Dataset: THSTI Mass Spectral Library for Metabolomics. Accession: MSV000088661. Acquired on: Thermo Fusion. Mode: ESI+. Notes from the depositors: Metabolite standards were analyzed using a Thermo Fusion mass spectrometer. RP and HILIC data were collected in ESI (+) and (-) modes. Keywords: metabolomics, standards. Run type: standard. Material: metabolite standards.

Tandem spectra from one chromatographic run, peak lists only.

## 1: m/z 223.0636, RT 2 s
mz <- c(70.9034, 91.0581, 131.9889, 150.8959, 209.0133)
intensity <- c(272, 281, 209, 190, 999)

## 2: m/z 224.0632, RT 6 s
mz <- c(53.1574, 67.6442, 72.8284, 92.8710, 94.1961, 151.1944, 156.8733, 165.2390, 173.5176, 173.5267, 219.3100)
intensity <- c(148, 161, 164, 176, 159, 189, 150, 147, 485, 999, 178)

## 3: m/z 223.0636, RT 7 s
mz <- c(60.0008, 87.9531, 91.0580, 99.1223, 199.0428, 209.0136)
intensity <- c(257, 256, 355, 221, 253, 999)

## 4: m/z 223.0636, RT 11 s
mz <- c(96.8675, 96.9892, 202.2110, 211.1486, 213.0633)
intensity <- c(892, 999, 944, 880, 951)

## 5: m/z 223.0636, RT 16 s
mz <- c(50.8581, 54.3288, 56.5797, 72.7285, 75.5401, 76.4914, 87.4108, 91.0578, 95.4735, 169.9335, 173.5213, 177.5202, 209.0136, 221.3153)
intensity <- c(173, 171, 166, 188, 165, 156, 165, 202, 161, 188, 999, 152, 821, 168)

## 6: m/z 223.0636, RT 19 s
mz <- c(56.8901, 128.0856, 141.0614, 209.0133)
intensity <- c(185, 237, 217, 999)

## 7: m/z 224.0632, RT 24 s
mz <- c(53.0581, 65.9213, 71.0192, 209.0137, 212.0224)
intensity <- c(434, 489, 480, 999, 451)

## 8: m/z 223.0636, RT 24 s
mz <- c(56.8888, 61.9966, 128.1388, 209.0134)
intensity <- c(222, 155, 151, 999)

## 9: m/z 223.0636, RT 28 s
mz <- c(52.9549, 56.0652, 90.9209, 198.7751, 209.0134)
intensity <- c(181, 182, 184, 198, 999)

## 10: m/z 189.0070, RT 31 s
mz <- c(84.9605, 102.9712, 103.0075)
intensity <- c(999, 134, 37)

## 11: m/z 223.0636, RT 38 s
mz <- c(79.8914, 81.0710, 96.9383, 140.0793, 209.0136)
intensity <- c(245, 236, 256, 256, 999)

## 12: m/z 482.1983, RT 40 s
mz <- c(241.1075, 242.1021, 242.1132, 247.2217, 291.7762, 331.2141, 332.1352, 344.1475, 362.1584, 373.7014, 464.1913, 482.2003)
intensity <- c(148, 154, 999, 130, 140, 148, 157, 200, 801, 129, 204, 230)

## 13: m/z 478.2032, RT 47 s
mz <- c(122.0721, 195.0781, 238.1186, 340.1523, 358.1611, 359.1672, 460.1952, 478.2036)
intensity <- c(40, 85, 265, 86, 999, 31, 50, 514)

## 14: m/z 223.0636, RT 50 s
mz <- c(123.1142, 126.0384, 206.1712, 209.0135)
intensity <- c(204, 475, 185, 999)

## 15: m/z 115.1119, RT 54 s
mz <- c(57.0506, 57.0762, 81.0008, 90.9483, 91.0582, 93.0926, 95.0165, 96.9959)
intensity <- c(59, 64, 106, 204, 999, 55, 53, 90)

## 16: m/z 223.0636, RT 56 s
mz <- c(58.0344, 80.0142, 209.0122, 216.2266)
intensity <- c(139, 131, 999, 145)

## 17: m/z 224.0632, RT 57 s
mz <- c(92.1221, 126.0380, 128.9058, 155.9767, 156.8401, 195.8448, 209.0124, 222.0140)
intensity <- c(599, 824, 543, 737, 546, 663, 999, 669)

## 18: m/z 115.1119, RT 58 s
mz <- c(65.0821, 73.8814, 81.0009, 82.0001, 87.0378, 90.9483, 91.0577, 93.0375, 95.0167, 96.9960)
intensity <- c(61, 60, 90, 68, 61, 120, 999, 74, 133, 108)

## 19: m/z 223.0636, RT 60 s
mz <- c(89.9494, 105.0531, 187.8197, 209.0125)
intensity <- c(268, 224, 242, 999)

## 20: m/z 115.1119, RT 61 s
mz <- c(90.9484, 91.0582, 92.0615, 95.0166, 95.8951, 96.9960, 108.9586)
intensity <- c(175, 999, 50, 112, 48, 122, 51)

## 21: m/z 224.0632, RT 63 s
mz <- c(53.0178, 58.9707, 97.9912, 209.0134)
intensity <- c(487, 560, 534, 999)

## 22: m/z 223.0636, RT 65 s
mz <- c(56.0552, 81.8862, 156.0173, 195.2153, 209.0131, 211.2424)
intensity <- c(219, 215, 240, 240, 999, 225)

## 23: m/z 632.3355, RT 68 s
mz <- c(59.9263, 88.9895, 99.8969, 167.0316, 218.0684, 226.1070, 239.1800, 322.3477, 370.1903, 385.9901, 386.0460, 514.8843, 617.1066)
intensity <- c(72, 74, 82, 999, 85, 427, 81, 91, 84, 91, 106, 80, 116)

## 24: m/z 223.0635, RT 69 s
mz <- c(56.1472, 57.1267, 59.4823, 67.4428, 75.6283, 78.3412, 81.2631, 86.7877, 97.0088, 110.1120, 160.5754, 161.2746, 173.5195, 209.0133)
intensity <- c(215, 209, 177, 242, 205, 231, 221, 191, 208, 241, 203, 191, 999, 864)

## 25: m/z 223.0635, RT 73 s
mz <- c(61.0888, 172.2939, 173.5202, 173.5283, 196.0549)
intensity <- c(172, 175, 999, 341, 177)

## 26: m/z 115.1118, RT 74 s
mz <- c(81.0009, 89.9524, 90.9487, 91.0582, 92.0576, 95.0165, 96.9958)
intensity <- c(91, 44, 222, 999, 77, 162, 106)

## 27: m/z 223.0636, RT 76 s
mz <- c(50.7511, 51.8195, 57.5475, 59.8350, 61.9599, 64.5092, 72.1723, 91.0583, 93.9376, 94.7170, 173.5219)
intensity <- c(149, 149, 151, 152, 139, 153, 143, 169, 146, 140, 999)

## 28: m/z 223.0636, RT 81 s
mz <- c(50.9764, 71.0501, 107.1067, 109.8703, 163.9356, 209.0135)
intensity <- c(250, 257, 212, 254, 253, 999)

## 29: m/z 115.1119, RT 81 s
mz <- c(81.0008, 90.9485, 91.0582, 92.0578, 92.0850, 93.0374, 95.0166, 96.9960, 108.0825)
intensity <- c(74, 188, 999, 57, 45, 57, 103, 170, 42)

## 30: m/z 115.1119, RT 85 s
mz <- c(67.0295, 81.0009, 90.9486, 91.0582, 92.0576, 95.0132, 95.0166, 96.9958, 108.9592)
intensity <- c(40, 51, 172, 999, 53, 39, 127, 81, 40)

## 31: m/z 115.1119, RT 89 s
mz <- c(68.9384, 79.8995, 81.0009, 90.9483, 91.0576, 93.0371, 95.0165, 96.9959, 108.9591)
intensity <- c(54, 51, 70, 121, 999, 63, 96, 184, 95)

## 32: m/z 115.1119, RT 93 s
mz <- c(69.0041, 81.0010, 90.9485, 91.0582, 92.0578, 93.0375, 95.0166, 96.9930, 96.9961, 103.8651, 108.9590)
intensity <- c(44, 166, 220, 999, 55, 44, 76, 40, 219, 42, 54)

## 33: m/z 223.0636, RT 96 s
mz <- c(60.0445, 87.8739, 89.1045, 145.9120, 151.9336, 191.0182, 209.0133)
intensity <- c(253, 264, 294, 246, 251, 247, 999)

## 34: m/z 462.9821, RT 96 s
mz <- c(81.0626, 118.0652, 158.1075, 209.1322, 303.9554, 320.9579, 370.8953, 422.8772)
intensity <- c(194, 248, 203, 218, 999, 277, 221, 192)

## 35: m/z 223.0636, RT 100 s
mz <- c(61.9609, 153.0721, 209.0130, 211.9597, 218.9940)
intensity <- c(227, 201, 999, 198, 238)

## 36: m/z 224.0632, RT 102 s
mz <- c(50.7048, 60.3186, 89.2165, 91.6918, 93.0897, 103.7237, 147.5395, 155.6653, 173.5195, 173.5290, 209.0129, 213.1285)
intensity <- c(157, 148, 133, 142, 120, 145, 133, 133, 999, 252, 305, 144)

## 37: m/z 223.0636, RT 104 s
mz <- c(68.0756, 97.1257, 101.8629, 207.0449, 209.0133)
intensity <- c(465, 517, 552, 492, 999)

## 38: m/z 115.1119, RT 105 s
mz <- c(81.0008, 90.9456, 90.9485, 91.0576, 93.0372, 95.0166, 96.0075, 96.9960)
intensity <- c(87, 46, 194, 999, 45, 65, 43, 186)

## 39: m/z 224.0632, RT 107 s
mz <- c(68.9027, 71.0263, 97.0489, 101.0485, 127.1247, 155.9757, 209.0131)
intensity <- c(668, 790, 772, 743, 959, 999, 812)

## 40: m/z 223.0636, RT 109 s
mz <- c(62.0668, 66.9651, 142.0820, 209.0132)
intensity <- c(236, 245, 253, 999)
